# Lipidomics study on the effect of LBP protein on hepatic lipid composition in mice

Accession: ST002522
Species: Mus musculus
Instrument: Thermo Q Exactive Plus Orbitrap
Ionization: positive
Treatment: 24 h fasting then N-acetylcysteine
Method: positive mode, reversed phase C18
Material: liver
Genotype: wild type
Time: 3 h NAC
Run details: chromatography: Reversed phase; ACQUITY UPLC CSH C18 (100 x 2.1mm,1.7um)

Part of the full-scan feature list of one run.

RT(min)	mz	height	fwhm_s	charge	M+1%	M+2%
14.92	914.7783	1.3e7	11	1	66	67
14.92	845.6609	8.0e6	6	1	54	16
14.92	921.6925	6.9e6	15	-	-	-
14.92	1042.7849	5.3e6	5	1	70	-
14.92	886.7451	4.1e6	7	1	69	-
14.92	861.6359	2.3e6	5	1	51	-
14.92	958.8424	1.8e6	12	1	77	23
14.92	923.6995	1.3e6	14	1	33	-
14.92	876.7069	1.2e6	7	1	79	-
14.92	946.8384	1.1e6	25	-	-	-
14.92	984.8588	1.1e6	13	1	94	-
14.93	924.7995	6.6e6	11	1	63	26
14.93	871.6766	5.9e6	6	1	56	18
14.93	870.7438	4.8e6	12	1	32	-
14.93	972.8560	3.3e6	14	1	55	-
14.93	998.8738	2.2e6	9	1	74	-
14.93	887.6503	2.1e6	7	1	57	-
14.93	967.8111	1.7e6	16	-	-	-
14.93	210.1732	1.6e6	17	-	-	-
14.93	980.8292	1.5e6	6	1	92	-
14.93	994.8417	1.5e6	7	1	76	-
14.93	578.6227	1.2e6	5	-	-	-
14.93	210.1792	9.4e5	17	-	-	-
14.93	210.4242	9.4e5	12	-	-	-
14.95	369.3506	1.4e7	6	1	30	-
14.95	680.5976	6.1e6	6	1	49	-
14.95	950.8156	5.5e6	10	1	61	-
14.95	1414.9728	4.5e6	10	1	92	47
14.95	990.7529	4.5e6	6	1	84	-
14.95	635.5401	4.0e6	6	-	-	-
14.95	936.8038	3.8e6	10	-	-	-
14.95	722.6433	3.0e6	6	1	66	-
14.95	249.1844	3.0e6	6	-	-	-
14.95	941.7955	2.1e6	31	-	-	-
14.95	708.6285	1.2e6	6	1	62	-
14.95	303.2310	1.0e6	6	-	-	-
14.95	1519.0239	9.0e5	9	-	-	-
14.97	1491.0030	9.6e6	7	1	98	49
14.97	623.5030	2.6e6	10	1	48	-
14.97	736.6599	2.3e6	6	1	45	-
14.97	1474.9752	1.8e6	16	-	-	-
14.97	836.7325	1.8e6	6	1	66	-
14.97	960.8051	1.5e6	7	1	90	-
14.97	1397.9442	1.2e6	10	1	83	43
14.97	958.7841	1.1e6	7	-	-	-
14.97	222.6770	8.7e5	8	-	-	-
14.99	573.4864	9.7e6	9	1	38	-
14.99	1423.9612	9.4e6	7	1	92	43
14.99	1000.8312	5.1e6	9	1	77	25
14.99	986.8179	3.0e6	10	1	80	-
14.99	1445.9393	2.6e6	6	1	86	-
14.99	974.8134	2.3e6	10	1	74	-
14.99	229.1806	2.1e6	8	2	23	-
14.99	783.5720	1.5e6	28	-	-	-
14.99	229.4315	1.4e6	8	-	-	-
14.99	229.1877	1.2e6	11	-	-	-
14.99	571.4705	1.0e6	11	-	-	-
14.99	229.4385	8.1e5	7	-	-	-
15.01	884.7301	4.2e6	12	1	65	-
15.01	826.6908	4.0e6	7	1	74	-
15.01	892.7872	3.7e6	10	1	56	12
15.01	910.7873	2.3e6	12	-	-	-
15.01	934.7973	1.6e6	11	-	-	-
15.01	952.8217	1.2e6	8	-	-	-
15.04	908.7847	1.5e6	13	1	81	-
15.05	934.7473	2.3e6	6	1	78	-
15.05	617.5131	1.4e6	20	1	47	-
15.05	808.5790	9.2e5	10	-	-	-
15.08	936.7607	1.1e7	5	1	67	-
15.08	738.6595	1.0e7	6	1	61	15
15.08	1471.9502	7.1e6	13	1	104	-
15.08	235.6842	5.4e6	9	2	24	-
15.08	1012.8330	5.0e6	11	1	69	-
15.08	776.6752	4.9e6	11	1	56	15
15.08	235.9350	3.8e6	9	-	-	-
15.08	636.6641	3.8e6	5	1	52	-
15.08	235.6918	3.4e6	9	2	24	-
15.08	597.4871	2.8e6	11	-	-	-
15.08	964.7892	2.7e6	27	-	-	-
15.08	948.7114	2.7e6	11	-	-	-
15.08	301.2294	2.6e6	9	-	-	-
15.08	235.9426	2.3e6	9	-	-	-
15.08	366.7451	2.1e6	13	2	46	-
15.08	1497.0357	1.9e6	16	-	-	-
15.08	366.9960	1.8e6	9	-	-	-
15.08	985.8034	1.7e6	7	-	-	-
15.08	984.7915	1.7e6	11	-	-	-
15.08	983.7804	1.6e6	9	-	-	-
15.08	963.6820	1.5e6	11	-	-	-
15.08	712.6446	1.3e6	10	1	44	-
15.08	337.2727	1.2e6	31	-	-	-
15.08	961.7632	9.1e5	7	-	-	-
15.09	962.7726	5.0e6	6	1	48	-
15.09	980.7674	2.6e6	5	1	83	-
15.09	366.7593	8.6e5	16	-	-	-
15.09	367.0099	7.7e5	15	-	-	-
15.12	780.7420	7.3e6	5	1	61	17
15.12	878.7220	6.0e6	20	1	70	-
15.12	1076.8618	3.9e6	6	1	70	-
15.12	248.1883	3.2e6	5	-	-	-
